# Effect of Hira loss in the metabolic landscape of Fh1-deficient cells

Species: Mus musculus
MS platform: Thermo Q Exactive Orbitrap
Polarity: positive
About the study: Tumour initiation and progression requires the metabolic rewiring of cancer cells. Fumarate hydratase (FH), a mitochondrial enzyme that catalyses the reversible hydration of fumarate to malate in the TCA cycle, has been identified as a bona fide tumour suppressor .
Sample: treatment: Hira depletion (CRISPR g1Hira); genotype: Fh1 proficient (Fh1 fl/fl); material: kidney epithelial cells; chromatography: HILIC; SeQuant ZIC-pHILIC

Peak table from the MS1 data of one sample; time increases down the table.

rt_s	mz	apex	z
1242	247.226	2.9e5	-
1242	234.133	2.5e5	-
1242	117.066	2.4e5	-
1242	285.183	2.2e5	-
1242	284.196	2.2e5	-
1245	129.138	7.5e5	-
1245	102.055	3.3e5	-
1245	112.112	2.6e5	-
1245	299.163	2.5e5	-
1245	154.086	2.1e5	-
1246	199.108	2.7e5	-
1246	209.069	2.3e5	-
1247	212.118	2.8e5	-
1248	212.103	1.9e6	-
1248	406.189	4.5e5	-
1248	147.076	3.5e5	-
1248	328.201	3.2e5	-
1248	213.148	2.9e5	-
1248	357.252	2.4e5	-
1249	212.085	2.5e6	-
1249	447.159	4.3e5	-
1249	172.133	2.6e5	-
1249	142.050	2.5e5	-
1249	380.173	2.2e5	-
1251	215.094	1.2e6	-
1251	251.175	3.9e5	-
1251	252.048	3.5e5	-
1251	342.217	2.6e5	-
1251	831.194	2.5e5	-
1253	243.149	3.2e5	-
1253	406.222	2.5e5	-
1254	212.114	3.5e5	-
1255	220.133	2.2e5	-
1257	98.983	4.7e5	-
1257	394.352	2.2e5	-
1258	331.201	4.0e5	-
1258	348.028	3.2e5	-
1258	212.130	2.4e5	-
1259	83.060	2.4e6	-
1259	198.185	2.8e5	-
1260	228.195	4.4e5	-
1260	261.159	4.3e5	-
1260	223.096	3.3e5	-
1260	350.326	2.5e5	-
1262	90.091	1.7e6	-
1262	149.023	1.5e6	1
1262	388.226	1.2e6	1
1262	92.071	3.6e5	-
1262	356.279	2.8e5	-
1264	279.159	1.8e6	1
1264	208.169	2.7e5	-
1265	237.196	2.5e5	-
1265	354.206	2.4e5	-
1265	445.666	2.4e5	-
1266	249.185	4.8e5	-
1266	290.186	3.9e5	-
1266	205.086	3.0e5	-
1266	91.054	2.6e5	-
1266	294.206	2.4e5	-
1267	124.087	2.5e6	-
1267	200.201	3.0e5	-
1269	226.180	2.2e5	-
1271	220.169	9.2e5	1
1271	391.284	7.9e5	1
1271	537.165	6.0e5	-
1272	98.983	5.0e5	-
1274	124.087	2.5e6	-
1274	139.050	4.2e5	-
1274	419.315	2.7e5	-
1274	212.115	2.1e5	-
1275	338.341	3.6e5	-
1277	538.162	3.6e5	-
1278	213.094	8.7e5	-
1279	250.988	6.0e5	-
1279	202.180	4.0e5	-
1281	212.078	3.4e5	-
1284	680.479	2.3e5	-
1285	610.183	1.2e6	1
1285	684.202	1.1e6	1
1285	404.186	5.1e5	-
1285	372.231	2.4e5	-
1291	124.087	2.7e6	-
1291	88.076	2.6e6	-
1291	74.097	1.6e6	-
1295	151.032	1.4e6	-
1297	235.913	2.2e5	-
1298	760.219	3.8e5	-
1299	136.062	3.8e5	-
1301	758.220	7.6e5	-
1304	761.219	2.1e5	-
1305	759.221	5.1e5	-
1305	212.112	2.8e5	-
1313	79.021	2.7e6	-
1313	88.076	2.1e6	-
1313	834.238	3.0e5	-
1317	233.915	2.3e5	-
1318	832.239	3.8e5	-
1323	128.953	5.2e5	-
1324	833.239	3.4e5	-
1325	88.076	1.9e6	-
